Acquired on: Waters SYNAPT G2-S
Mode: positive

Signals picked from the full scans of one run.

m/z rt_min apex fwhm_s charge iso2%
135.075 6.63 3.0e2 13 - -
116.970 6.63 2.8e2 6 - -
199.177 6.63 2.8e2 23 - -
112.950 6.63 1.9e2 38 - -
407.195 6.65 5.5e2 6 - -
149.019 6.65 3.6e2 51 - -
429.180 6.65 3.6e2 4 - -
402.244 6.65 2.6e2 11 - -
257.136 6.65 2.2e2 10 - -
385.214 6.65 2.1e2 7 - -
229.139 6.65 1.8e2 18 - -
151.053 6.65 1.7e2 14 - -
134.937 6.65 1.3e2 6 - -
229.104 6.66 3.9e2 20 - -
91.047 6.66 2.5e2 7 - -
430.274 6.66 2.5e2 11 - -
140.991 6.66 1.9e2 15 - -
233.095 6.66 1.3e2 13 - -
199.148 6.68 8.9e2 9 - -
76.999 6.68 6.5e2 4 - -
161.092 6.68 3.4e2 41 - -
241.104 6.68 2.0e2 13 - -
235.093 6.68 1.9e2 17 - -
139.002 6.68 1.9e2 11 - -
144.075 6.69 4.0e2 10 - -
169.081 6.69 2.0e2 9 - -
182.132 6.69 1.7e2 5 - -
131.079 6.69 1.2e2 6 - -
275.147 6.71 7.6e2 15 - -
527.258 6.71 2.1e2 6 - -
289.126 6.71 2.1e2 9 - -
125.049 6.71 1.8e2 7 - -
194.116 6.72 6.1e2 10 - -
289.163 6.72 4.4e2 11 - -
126.966 6.72 3.6e2 15 - -
167.103 6.72 2.1e2 9 - -
267.064 6.72 1.9e2 10 - -
511.287 6.74 5.2e2 11 - -
251.125 6.74 4.5e2 23 - -
138.983 6.74 1.6e2 18 - -
